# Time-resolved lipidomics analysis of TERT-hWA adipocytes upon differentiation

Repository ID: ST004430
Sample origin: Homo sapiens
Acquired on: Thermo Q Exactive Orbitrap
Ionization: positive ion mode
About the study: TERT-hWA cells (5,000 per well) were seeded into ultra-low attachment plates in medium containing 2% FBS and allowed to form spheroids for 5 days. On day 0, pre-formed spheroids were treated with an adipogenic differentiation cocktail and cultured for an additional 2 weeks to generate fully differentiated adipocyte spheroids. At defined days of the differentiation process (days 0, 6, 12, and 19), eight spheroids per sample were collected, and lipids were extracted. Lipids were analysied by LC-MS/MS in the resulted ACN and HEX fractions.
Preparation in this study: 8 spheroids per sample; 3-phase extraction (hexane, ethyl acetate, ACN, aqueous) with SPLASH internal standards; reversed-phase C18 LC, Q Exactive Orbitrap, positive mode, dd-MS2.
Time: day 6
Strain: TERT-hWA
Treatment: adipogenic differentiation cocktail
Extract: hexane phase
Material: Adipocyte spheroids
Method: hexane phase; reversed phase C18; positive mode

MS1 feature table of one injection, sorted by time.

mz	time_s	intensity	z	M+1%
469.362	274	4.8e4	2	58
350.822	274	3.4e4	-	-
491.876	274	3.4e4	-	-
257.267	274	2.6e4	-	-
703.508	274	2.5e4	-	-
302.233	274	2.4e4	-	-
557.414	276	5.7e4	-	-
385.236	276	5.2e4	-	-
498.278	276	4.0e4	-	-
535.903	276	3.7e4	-	-
394.295	276	3.1e4	-	-
340.394	276	2.1e4	-	-
480.389	279	2.6e4	-	-
264.853	279	2.0e4	-	-
283.840	279	2.0e4	-	-
429.406	282	1.5e5	-	-
408.311	282	1.2e5	1	30
513.388	282	5.8e4	2	60
325.272	282	5.2e4	-	-
405.183	282	4.0e4	-	-
422.304	282	2.7e4	-	-
348.348	284	2.3e5	1	19
390.196	284	2.2e5	1	28
303.290	284	2.2e5	-	-
558.417	284	1.8e5	-	-
393.289	284	1.4e5	-	-
397.298	284	1.0e5	-	-
415.250	284	7.6e4	-	-
288.254	284	2.9e4	-	-
328.248	284	2.4e4	-	-
356.316	284	2.3e4	-	-
576.845	284	2.2e4	-	-
513.359	287	1.6e5	-	-
470.246	287	2.5e4	-	-
535.338	287	2.3e4	-	-
339.272	287	2.2e4	-	-
371.258	290	1.4e5	-	-
307.857	290	4.6e4	-	-
508.858	290	4.3e4	-	-
372.347	290	3.5e4	-	-
465.319	290	2.7e4	-	-
885.368	293	1.1e5	-	-
287.155	293	4.2e4	-	-
326.306	293	4.0e4	-	-
344.316	293	3.1e4	-	-
788.610	293	2.8e4	-	-
323.190	293	2.7e4	-	-
930.427	295	2.4e5	-	-
363.253	295	1.2e5	-	-
386.327	295	4.9e4	-	-
430.409	295	4.1e4	-	-
450.380	295	3.2e4	-	-
906.574	295	3.1e4	-	-
744.584	295	3.0e4	-	-
429.844	295	2.3e4	-	-
384.348	298	1.2e5	-	-
356.280	298	1.1e5	1	24
460.364	298	8.6e4	-	-
493.351	298	8.1e4	-	-
488.395	298	7.2e4	-	-
368.872	298	3.0e4	-	-
566.816	298	2.7e4	-	-
832.637	298	2.3e4	-	-
568.479	298	2.2e4	-	-
519.372	301	1.3e5	-	-
406.330	301	1.2e5	1	30
927.503	301	6.5e4	-	-
516.426	301	5.7e4	-	-
488.374	301	4.1e4	-	-
615.958	301	3.7e4	-	-
360.851	301	2.9e4	-	-
700.558	301	2.8e4	-	-
269.175	301	2.8e4	-	-
295.227	301	2.6e4	-	-
552.788	301	2.5e4	-	-
305.252	301	2.4e4	-	-
269.137	301	2.0e4	-	-
425.306	303	2.3e5	-	-
465.299	303	5.6e4	-	-
436.367	303	4.0e4	-	-
955.498	303	3.3e4	-	-
911.528	303	2.8e4	-	-
319.285	303	2.7e4	-	-
681.495	306	4.5e4	2	80
343.296	306	4.4e4	-	-
498.828	306	4.0e4	-	-
440.447	306	3.7e4	-	-
656.531	306	3.6e4	-	-
703.508	306	3.2e4	-	-
343.284	306	3.2e4	-	-
412.416	306	3.2e4	-	-
674.775	306	3.0e4	-	-
375.067	306	2.8e4	-	-
370.129	306	2.7e4	-	-
375.844	306	2.2e4	-	-
355.227	309	1.2e5	-	-
637.469	309	6.2e4	2	73
377.269	309	5.1e4	-	-
444.323	309	5.1e4	-	-
365.267	309	4.0e4	-	-
340.394	309	3.9e4	-	-
928.506	309	3.4e4	-	-
362.363	311	2.4e5	1	21
339.287	311	7.8e4	-	-
258.170	311	2.9e4	-	-
656.227	314	1.7e5	1	55
357.300	314	5.0e4	-	-
659.482	314	4.3e4	2	80
612.505	314	4.1e4	-	-
379.282	314	3.8e4	-	-
392.796	314	3.3e4	-	-
317.886	314	2.8e4	-	-
295.212	314	2.8e4	-	-
267.159	314	2.7e4	-	-
571.429	317	7.0e4	-	-
568.479	317	5.2e4	-	-
274.165	317	3.2e4	-	-
384.208	317	3.0e4	-	-
615.456	319	5.6e4	-	-
505.390	319	3.5e4	-	-
295.957	319	2.6e4	-	-
329.353	322	8.3e4	-	-
549.919	322	4.6e4	-	-
659.450	322	4.5e4	-	-
300.254	322	4.0e4	-	-
310.311	325	1.6e5	-	-
413.304	325	1.6e5	-	-
328.321	325	9.8e4	-	-
593.442	325	6.9e4	2	69
524.453	325	6.5e4	-	-
527.404	325	5.3e4	-	-
654.494	325	5.2e4	-	-
571.931	325	4.3e4	-	-
263.082	325	3.4e4	-	-
536.166	327	3.8e4	-	-
682.525	327	3.6e4	-	-
420.405	327	3.1e4	-	-
549.417	330	7.3e4	-	-
416.813	330	4.6e4	-	-
280.175	330	3.1e4	-	-
420.369	333	1.1e5	-	-
473.321	333	9.0e4	-	-
478.353	333	8.9e4	-	-
871.561	333	7.3e4	-	-
507.369	333	7.0e4	-	-
480.426	333	7.0e4	-	-
502.411	333	6.5e4	-	-
261.149	333	6.4e4	-	-
533.380	333	6.3e4	-	-
552.353	333	5.8e4	-	-
375.347	333	4.7e4	-	-
530.442	333	4.3e4	-	-
429.844	333	4.1e4	-	-
450.358	335	2.2e5	1	33
391.311	335	1.4e5	-	-
528.426	335	6.1e4	-	-
413.295	335	5.8e4	-	-
413.244	335	4.9e4	-	-
798.591	335	4.7e4	-	-
373.070	335	3.6e4	-	-
460.783	335	3.5e4	-	-
271.227	335	2.5e4	-	-
331.224	338	5.9e4	-	-
342.301	338	5.2e4	-	-
292.864	338	4.4e4	-	-
702.537	338	3.5e4	-	-
352.233	338	3.0e4	-	-
290.867	341	1.3e5	-	-
436.400	341	1.0e5	-	-
462.147	341	3.7e4	-	-
286.202	341	2.9e4	-	-
434.324	343	1.5e5	-	-
301.238	343	1.4e5	-	-
441.336	343	7.8e4	-	-
348.825	343	6.9e4	-	-
295.227	343	6.9e4	-	-
334.837	343	5.5e4	-	-
533.396	343	5.4e4	-	-
352.306	343	4.6e4	-	-
740.764	343	4.5e4	-	-
287.154	343	3.8e4	-	-
311.295	343	3.8e4	-	-
615.487	343	3.8e4	-	-
261.243	343	3.8e4	-	-
302.233	343	3.7e4	-	-
429.262	343	3.4e4	-	-
514.876	343	3.3e4	-	-
406.785	343	3.3e4	-	-
526.774	343	3.1e4	-	-
550.390	346	2.0e5	-	-
851.593	346	1.3e5	-	-
393.319	346	7.5e4	-	-
478.410	346	6.6e4	-	-
461.309	346	5.6e4	-	-
411.172	346	3.7e4	-	-
498.828	346	3.7e4	-	-
294.264	346	3.7e4	-	-
284.207	346	3.6e4	-	-
479.337	346	3.5e4	-	-
305.252	346	3.4e4	-	-
